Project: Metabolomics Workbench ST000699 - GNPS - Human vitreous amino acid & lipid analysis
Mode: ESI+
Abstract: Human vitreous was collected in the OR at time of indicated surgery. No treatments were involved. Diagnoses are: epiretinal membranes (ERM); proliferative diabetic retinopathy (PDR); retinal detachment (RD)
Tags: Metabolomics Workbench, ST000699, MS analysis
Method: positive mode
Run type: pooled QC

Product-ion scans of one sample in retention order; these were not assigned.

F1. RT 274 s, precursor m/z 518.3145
180.9744  150 | 180.9866  136 | 327.2491  304 | 328.2537  208 | 329.2652  122 | 355.2885  119 | 356.2875  266 | 357.2899  756 | 360.3228  999 | 518.3163  961

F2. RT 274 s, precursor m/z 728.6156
113.1335  26 | 149.0237  260 | 167.0324  95 | 261.1494  38 | 279.1599  168 | 391.2845  999

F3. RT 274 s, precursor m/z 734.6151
173.0445  62 | 285.1651  109 | 391.2785  50 | 396.3923  64 | 397.2920  999 | 397.3966  98 | 415.3031  334 | 675.3109  64 | 676.3199  134 | 734.6252  509

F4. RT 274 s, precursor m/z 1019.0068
128.9538  20 | 343.3510  41 | 344.3497  942 | 679.3680  35 | 680.3735  46 | 680.6588  35 | 681.3660  81 | 681.6818  999 | 834.8019  38 | 1019.0046  122

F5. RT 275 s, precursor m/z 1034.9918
360.3232  999 | 413.2669  87 | 414.2672  100 | 643.2819  69 | 644.2657  42 | 662.3091  21 | 697.6553  587 | 777.7341  23 | 836.7482  35 | 972.9578  26

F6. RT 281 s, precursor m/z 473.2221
147.0203  120 | 147.1170  43 | 165.0312  47 | 210.9914  30 | 229.0031  41 | 305.0341  48 | 361.0971  105 | 361.1926  33 | 417.1593  999 | 473.2214  448

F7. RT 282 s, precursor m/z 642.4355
456.1339  28 | 511.1857  35 | 512.1922  97 | 513.1954  136 | 568.2580  54 | 569.2581  120 | 624.3183  50 | 625.3213  999

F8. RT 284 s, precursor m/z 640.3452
336.1802  41 | 454.1263  52 | 455.1283  62 | 510.1884  159 | 511.1910  262 | 566.2502  73 | 567.2534  247 | 622.3123  82 | 623.3145  999 | 640.3416  140

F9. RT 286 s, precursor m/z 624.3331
272.2112  173 | 280.1168  154 | 335.1828  151 | 454.1257  132 | 455.1309  284 | 456.1305  284 | 511.1936  662 | 512.1951  999 | 567.2538  451 | 568.2603  989

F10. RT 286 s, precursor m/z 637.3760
279.1120  52 | 335.1798  53 | 453.1176  87 | 509.1880  320 | 525.1712  47 | 565.2479  371 | 581.2413  118 | 581.2632  33 | 621.3101  999 | 622.3261  34

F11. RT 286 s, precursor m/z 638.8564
223.0515  176 | 271.2053  135 | 279.1141  185 | 335.1765  212 | 397.0593  68 | 453.1214  295 | 509.1828  874 | 565.2452  580 | 621.3060  999 | 622.3174  165

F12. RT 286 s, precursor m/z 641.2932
337.1823  25 | 455.1284  41 | 456.1286  32 | 510.1870  29 | 511.1894  135 | 512.1924  156 | 567.2495  63 | 568.2542  143 | 623.3124  163 | 624.3163  999

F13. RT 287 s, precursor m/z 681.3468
223.0514  31 | 271.2044  36 | 279.1129  45 | 335.1763  64 | 453.1201  67 | 509.1838  333 | 565.2457  275 | 621.3084  999 | 622.3146  56

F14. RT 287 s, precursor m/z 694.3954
73.0744  12 | 74.0978  110 | 433.1487  25 | 453.1079  8 | 453.1234  21 | 509.1794  35 | 509.2068  18 | 579.5350  352 | 621.3052  166 | 694.3963  999

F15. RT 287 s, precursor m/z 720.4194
100.1120  102 | 509.1702  18 | 621.3026  70 | 660.2428  13 | 678.2677  17 | 698.2794  10 | 718.0724  47 | 720.4146  999

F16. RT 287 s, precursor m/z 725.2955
643.2889  999 | 684.2351  101 | 725.2894  358

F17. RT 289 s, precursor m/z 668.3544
623.3143  54 | 627.3176  999 | 643.2868  61 | 645.3275  737

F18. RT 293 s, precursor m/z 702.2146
223.0640  142 | 281.0516  158 | 341.0191  247 | 355.0708  628 | 371.1019  610 | 429.0897  452 | 445.1210  437 | 643.2933  151 | 667.1772  151 | 702.2144  999

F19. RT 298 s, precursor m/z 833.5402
219.1748  249 | 324.1198  56 | 380.1849  78 | 542.2865  174 | 598.3485  191 | 704.3759  100 | 760.4451  189 | 760.4701  51 | 816.5114  779 | 833.5435  999

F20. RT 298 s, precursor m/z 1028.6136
149.0229  35 | 279.1607  28 | 391.2847  356 | 509.1881  26 | 565.2471  78 | 621.3100  999 | 638.3349  339 | 1028.6161  223

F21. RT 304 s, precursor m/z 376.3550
201.1446  45 | 255.9608  28 | 256.9641  221 | 257.9630  51 | 274.9692  43 | 315.9983  31 | 341.2288  97 | 341.3020  208 | 359.3137  111 | 376.3539  999

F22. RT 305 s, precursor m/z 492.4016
60.0826  24 | 102.1282  999 | 251.0456  46 | 307.1107  109 | 363.1708  160 | 411.1003  21 | 419.2325  112 | 475.2962  207 | 492.4063  268

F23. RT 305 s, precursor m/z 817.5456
179.1069  151 | 219.1741  312 | 470.2268  137 | 526.2922  101 | 582.3542  96 | 632.3325  149 | 688.3945  393 | 744.4569  202 | 800.5193  234 | 817.5455  999

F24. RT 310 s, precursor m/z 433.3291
57.0714  122 | 71.0887  170 | 85.1038  221 | 119.0845  193 | 127.1503  171 | 149.0243  632 | 293.1745  180 | 416.2204  283 | 416.2628  180 | 433.3269  999

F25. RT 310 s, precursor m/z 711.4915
59.0619  85 | 59.0710  16 | 670.2607  54 | 694.4353  37 | 711.4917  999

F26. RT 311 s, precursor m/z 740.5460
88.1130  618 | 349.3423  81 | 350.3263  143 | 350.3402  999 | 414.2607  133 | 680.3208  170 | 723.4482  293

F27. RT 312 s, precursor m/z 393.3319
113.1303  57 | 121.0280  60 | 149.0226  999 | 150.0274  992 | 151.0273  551 | 167.0349  126 | 168.0353  149 | 169.0357  112 | 280.1621  119 | 393.3347  943

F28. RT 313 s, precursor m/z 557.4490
59.0635  401 | 248.9702  21 | 374.1002  76 | 379.2828  26 | 390.9791  78 | 397.2890  79 | 413.2660  53 | 557.4478  999

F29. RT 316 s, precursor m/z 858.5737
59.0590  6 | 59.0643  47 | 414.2896  10 | 841.4222  14 | 841.4630  190 | 858.5706  999

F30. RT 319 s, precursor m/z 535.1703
223.0712  140 | 256.9639  502 | 281.0535  297 | 341.0172  193 | 414.9579  999 | 428.9055  130 | 432.9577  282 | 440.1265  175 | 445.1200  132 | 475.0129  227

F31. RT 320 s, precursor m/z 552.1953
207.0321  339 | 223.0633  999 | 225.0429  189 | 281.0505  557 | 341.0180  305 | 355.0698  521 | 371.1015  368 | 429.0871  496 | 445.1203  620 | 552.1920  350

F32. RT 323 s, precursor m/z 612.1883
207.0324  105 | 223.0628  337 | 266.9975  67 | 281.0509  954 | 297.0822  657 | 299.0616  270 | 355.0698  999 | 371.1019  77 | 373.0809  108 | 595.1370  253

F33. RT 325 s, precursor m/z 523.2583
107.0487  121 | 117.0656  46 | 131.0518  97 | 159.0807  698 | 215.0835  171 | 314.9352  38 | 523.2559  999

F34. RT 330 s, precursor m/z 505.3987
59.0627  999 | 117.0384  32 | 327.2596  141 | 460.9808  42 | 466.7608  169 | 470.3636  85 | 470.3780  297

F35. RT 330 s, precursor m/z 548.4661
102.1282  999 | 317.1081  165 | 335.1053  50 | 451.3604  77 | 468.3875  118 | 489.2554  190 | 531.2607  115 | 531.2978  63 | 531.4051  125 | 548.4653  467

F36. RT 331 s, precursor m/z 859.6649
184.0726  89 | 413.2633  247 | 469.3291  191 | 859.6660  999

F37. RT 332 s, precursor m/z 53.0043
53.0068  999 | 53.0177  204 | 53.0284  44

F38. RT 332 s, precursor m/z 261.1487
98.9757  999 | 99.9796  252 | 139.9999  305 | 159.0329  232 | 159.9968  279 | 160.0294  140 | 178.0260  295 | 201.0363  104 | 226.1073  221 | 226.1412  111

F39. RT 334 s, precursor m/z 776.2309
281.0509  144 | 297.0825  64 | 341.0168  121 | 355.0680  419 | 371.0998  449 | 429.0877  222 | 445.1181  230 | 503.1058  143 | 741.1931  156 | 776.2293  999

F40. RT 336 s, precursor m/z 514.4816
88.0831  85 | 88.1128  999 | 325.2485  140 | 327.2446  47 | 329.2083  118 | 353.2499  49 | 353.2655  187 | 355.2893  130 | 454.3618  221 | 512.8488  118

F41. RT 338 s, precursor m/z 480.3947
88.1130  999 | 89.1167  306 | 127.0760  73 | 223.0599  108 | 338.9772  53 | 355.0671  132 | 392.2899  71 | 463.3495  47 | 463.3768  155 | 480.3932  971

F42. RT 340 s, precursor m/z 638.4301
88.1133  243 | 223.0512  29 | 335.1763  33 | 353.1910  28 | 354.1891  32 | 453.1264  43 | 509.1862  119 | 565.2493  103 | 621.3115  621 | 638.4330  999

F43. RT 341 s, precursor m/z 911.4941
219.1742  15 | 413.2588  122 | 521.3892  126 | 807.5300  85 | 911.5030  999

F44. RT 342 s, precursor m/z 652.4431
102.1283  398 | 261.1053  30 | 621.3162  81 | 635.3351  158 | 635.3629  945 | 652.4499  999

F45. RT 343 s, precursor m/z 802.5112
203.1431  47 | 219.1745  999 | 220.1777  678 | 729.4673  75 | 785.5300  402 | 799.9798  28

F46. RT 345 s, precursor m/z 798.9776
113.1308  20 | 149.0237  259 | 167.0339  84 | 261.1482  65 | 279.1581  109 | 391.2869  999 | 391.3206  27 | 408.3149  30 | 796.0297  44

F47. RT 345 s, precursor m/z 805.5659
219.1743  269 | 220.1782  377 | 221.1810  202 | 222.1836  62 | 413.2657  15 | 414.2674  27 | 415.2730  19 | 787.5362  8 | 788.5380  117 | 805.5592  999

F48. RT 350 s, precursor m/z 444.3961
121.1001  78 | 139.1126  211 | 185.1176  999 | 203.1263  110 | 297.2436  170 | 315.2524  306 | 413.7872  84 | 414.2945  438 | 427.3773  973 | 444.3913  87

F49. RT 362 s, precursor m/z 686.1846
281.0473  600 | 297.0778  370 | 341.0152  999 | 400.9836  496 | 429.0854  514 | 475.0144  360 | 563.0721  850 | 579.1021  880 | 645.3013  350 | 651.1404  351

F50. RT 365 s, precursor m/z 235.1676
55.0573  40 | 56.9020  40 | 57.0696  47 | 57.0782  61 | 98.9760  89 | 157.0158  45 | 179.1083  215 | 218.1161  132 | 235.1675  999

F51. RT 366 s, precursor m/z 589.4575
59.0616  999 | 59.0680  222

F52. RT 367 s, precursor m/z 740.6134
556.5059  129 | 557.5109  580 | 680.4949  145 | 681.5027  999

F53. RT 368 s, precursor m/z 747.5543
415.0350  90 | 416.0409  144 | 489.0559  98 | 490.0569  196 | 556.5112  348 | 680.5102  277 | 717.5750  189 | 718.0215  312 | 739.5601  260 | 747.5593  999

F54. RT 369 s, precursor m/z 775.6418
184.0733  250 | 717.5894  999 | 775.6393  106

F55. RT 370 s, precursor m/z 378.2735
86.0991  82 | 136.9322  87 | 162.9456  277 | 180.9530  83 | 184.0738  73 | 256.9673  74 | 257.9598  74 | 264.2649  86 | 369.2700  359 | 378.2750  999

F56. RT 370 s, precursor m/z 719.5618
184.0736  999 | 185.0770  316 | 186.0780  128 | 701.5865  48 | 717.2834  24

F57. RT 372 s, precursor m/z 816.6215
184.0740  127 | 758.5676  999 | 816.6188  188

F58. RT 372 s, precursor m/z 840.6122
184.0733  105 | 450.3419  26 | 782.5667  999 | 840.6132  173

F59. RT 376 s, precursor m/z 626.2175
223.0620  239 | 266.9988  167 | 281.0514  193 | 297.0865  107 | 341.0160  204 | 355.0702  857 | 371.1031  999 | 429.0877  224 | 445.1205  428 | 626.2161  937

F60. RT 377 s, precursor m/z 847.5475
219.1761  315 | 552.3381  236 | 552.3621  124 | 564.3474  136 | 580.3469  92 | 743.4563  91 | 770.5056  93 | 798.4954  389 | 799.5127  612 | 847.5496  999

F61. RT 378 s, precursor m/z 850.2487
267.0000  41 | 281.0527  66 | 341.0151  99 | 355.0721  347 | 371.0990  323 | 429.0860  162 | 445.1196  172 | 503.0998  44 | 815.2109  120 | 850.2511  999

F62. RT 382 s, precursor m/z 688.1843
475.9969  183 | 476.9943  261 | 477.0098  469 | 564.0720  186 | 565.0815  479 | 581.1059  734 | 639.1086  283 | 653.1315  363 | 671.1581  885 | 688.1789  999

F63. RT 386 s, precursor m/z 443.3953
59.0634  999 | 123.1166  70 | 296.9559  109 | 339.0042  676 | 339.0152  467 | 357.0140  719 | 443.4018  801

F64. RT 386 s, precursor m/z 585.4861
59.0635  352 | 89.0596  30 | 413.2698  278 | 413.2839  164 | 585.4890  999

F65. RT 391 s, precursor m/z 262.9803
101.0127  250 | 101.9719  26 | 104.9929  650 | 143.0176  94 | 161.0572  100 | 203.0218  335 | 262.9840  999

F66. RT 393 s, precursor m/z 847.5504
205.1542  83 | 219.1720  162 | 552.3460  334 | 760.5743  213 | 760.6008  137 | 770.5029  385 | 787.4763  94 | 787.4999  58 | 798.5030  428 | 847.5448  999

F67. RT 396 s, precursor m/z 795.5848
184.0730  335 | 185.0769  45 | 579.5340  999 | 778.5610  219 | 782.5554  36 | 793.0788  26

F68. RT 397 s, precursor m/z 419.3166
127.1494  164 | 149.0239  999 | 229.1431  150 | 230.1482  207 | 230.1858  221 | 258.1811  149 | 275.1648  237 | 293.1742  138 | 384.3173  912 | 419.3118  819

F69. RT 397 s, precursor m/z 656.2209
163.0571  27 | 237.0800  999 | 266.1309  25 | 281.0525  32 | 311.0962  107 | 355.0671  64 | 371.1065  36 | 607.1748  240 | 621.4465  38 | 656.2287  966

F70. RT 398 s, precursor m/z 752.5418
253.2506  23 | 371.2300  42 | 579.5357  999 | 580.5347  24 | 609.5275  40 | 610.5273  57 | 611.5305  280 | 717.3475  26 | 752.5510  939

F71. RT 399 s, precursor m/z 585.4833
59.0555  144 | 59.0640  999

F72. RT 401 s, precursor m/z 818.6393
184.0712  131 | 760.5825  999 | 760.6401  27

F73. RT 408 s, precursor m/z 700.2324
221.0835  117 | 281.0494  194 | 355.0695  630 | 371.1015  516 | 400.9846  187 | 415.0361  106 | 489.0551  159 | 577.1271  230 | 593.1561  999 | 700.2337  780

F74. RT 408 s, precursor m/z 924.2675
281.0488  39 | 341.0165  56 | 355.0706  198 | 371.1011  203 | 429.0876  156 | 445.1188  123 | 503.1118  31 | 519.1367  28 | 889.2295  100 | 924.2681  999

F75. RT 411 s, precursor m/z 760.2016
223.0625  43 | 266.9996  58 | 281.0511  108 | 297.0827  42 | 341.0164  30 | 355.0705  370 | 371.1010  379 | 429.0891  111 | 445.1265  35 | 760.1966  999

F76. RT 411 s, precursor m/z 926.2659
355.0722  171 | 356.0612  86 | 371.0984  157 | 373.0870  64 | 431.0720  61 | 445.1247  100 | 446.1229  57 | 447.1157  72 | 891.2646  135 | 926.2676  999

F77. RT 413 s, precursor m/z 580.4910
229.1587  75 | 247.1689  88 | 275.1654  132 | 293.1724  121 | 430.3741  83 | 507.4296  94 | 517.4499  270 | 517.4691  363 | 563.4653  750 | 580.4877  999

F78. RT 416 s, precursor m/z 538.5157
281.0509  760 | 282.0511  378 | 283.0487  999 | 299.0608  128 | 301.0612  203 | 328.9639  236 | 343.0165  172 | 417.0343  509 | 505.1061  874 | 521.1364  723

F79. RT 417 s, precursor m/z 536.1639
147.0643  110 | 221.0840  80 | 281.0499  868 | 299.0630  155 | 326.9665  147 | 341.0188  116 | 415.0396  256 | 503.1070  335 | 519.1375  301 | 536.1629  999

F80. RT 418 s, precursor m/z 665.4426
59.0638  144 | 89.0580  123 | 133.0862  151 | 177.1135  156 | 274.1718  22 | 283.1790  278 | 284.1724  147 | 630.3140  33 | 648.5415  66 | 665.4466  999

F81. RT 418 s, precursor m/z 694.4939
579.5341  999 | 694.4957  126

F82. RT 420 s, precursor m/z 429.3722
59.0657  78 | 88.1140  180 | 102.1261  82 | 149.1091  25 | 165.0917  169 | 233.1508  31 | 383.3307  40 | 429.3693  999

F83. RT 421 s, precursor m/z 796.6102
184.0733  119 | 607.5662  406 | 655.5629  27 | 763.6132  14 | 779.4840  8 | 779.5352  10 | 779.5896  22 | 784.5734  16 | 796.6198  999

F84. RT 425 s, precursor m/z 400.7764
86.0969  25 | 124.9990  24 | 163.0167  57 | 309.2096  999 | 327.2191  293 | 400.7805  177

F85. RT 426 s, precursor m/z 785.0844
146.9817  140 | 455.2524  47 | 579.5344  291 | 580.5382  35 | 601.5164  621 | 602.5202  60 | 725.5067  999 | 726.5128  110 | 785.0875  185

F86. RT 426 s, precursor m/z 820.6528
184.0737  117 | 762.6008  999 | 820.6537  168

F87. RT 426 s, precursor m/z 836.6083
184.0727  233 | 429.0815  32 | 492.3386  38 | 651.5416  51 | 762.5624  38 | 762.5915  108 | 763.6166  174 | 764.6167  51 | 800.5541  39 | 836.6154  999

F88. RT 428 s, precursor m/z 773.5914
146.9853  31 | 184.0736  279 | 492.3638  26 | 601.5092  88 | 725.5071  129 | 762.6008  999 | 763.5918  61

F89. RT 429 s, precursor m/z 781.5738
230.2472  63 | 492.3353  94 | 492.3531  85 | 511.3179  42 | 579.5475  37 | 598.5474  107 | 598.5734  46 | 722.5461  223 | 764.5096  72 | 781.5773  999

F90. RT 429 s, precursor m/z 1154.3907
574.5164  85 | 575.5300  57 | 602.5527  29 | 762.5729  237 | 762.6037  499 | 762.6326  65 | 763.6075  999 | 784.5707  423 | 784.5885  324 | 1154.3962  534

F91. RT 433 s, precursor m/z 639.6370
88.1128  517 | 264.2678  111 | 510.1895  29 | 516.5184  28 | 534.5255  238 | 552.5331  89 | 566.2491  38 | 622.3193  183 | 622.4130  66 | 639.6406  999

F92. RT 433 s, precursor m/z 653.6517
102.1278  676 | 264.2769  93 | 265.2730  168 | 534.5204  213 | 534.5427  60 | 536.5366  342 | 554.5490  86 | 618.5753  52 | 638.5419  53 | 653.6571  999

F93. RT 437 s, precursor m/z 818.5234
445.2015  30 | 463.2138  22 | 488.2504  27 | 715.4579  161 | 758.5002  999 | 776.5099  111 | 818.5193  420

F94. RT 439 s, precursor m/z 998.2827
281.0521  38 | 341.0191  45 | 355.0716  172 | 371.1024  181 | 429.0901  128 | 445.1224  111 | 503.1083  57 | 519.1398  24 | 963.2558  108 | 998.2891  999

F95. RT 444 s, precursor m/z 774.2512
266.9990  43 | 281.0511  83 | 297.0830  54 | 341.0183  111 | 355.0702  388 | 371.1016  453 | 429.0899  156 | 445.1211  260 | 519.1403  52 | 774.2525  999

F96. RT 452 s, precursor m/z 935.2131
59.0637  123 | 355.2788  100 | 383.3065  30 | 383.3190  74 | 391.2991  30 | 544.4595  151 | 544.4979  53 | 830.9191  66 | 846.9455  44 | 935.2119  999

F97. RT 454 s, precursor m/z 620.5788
89.0612  47 | 133.0853  104 | 230.2483  284 | 315.2875  76 | 359.3167  44 | 525.2162  53 | 537.2485  45 | 538.3983  49 | 555.2620  58 | 620.5834  999

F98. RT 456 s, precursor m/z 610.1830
221.0844  112 | 266.9987  92 | 281.0508  116 | 355.0704  631 | 371.1006  22 | 400.9836  79 | 415.0367  49 | 489.0560  26 | 577.1263  27 | 610.1832  999

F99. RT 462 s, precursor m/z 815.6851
153.0606  7 | 153.1372  19 | 184.0724  162 | 185.0766  43 | 186.0746  7 | 468.3802  13 | 685.4408  66 | 746.5013  23 | 764.5304  17 | 815.6882  999

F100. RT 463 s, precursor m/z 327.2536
57.0750  122 | 127.1113  107 | 152.0651  55 | 224.9771  37 | 233.0327  39 | 251.0458  46 | 266.9846  74 | 266.9970  44 | 310.1814  47 | 327.2547  999
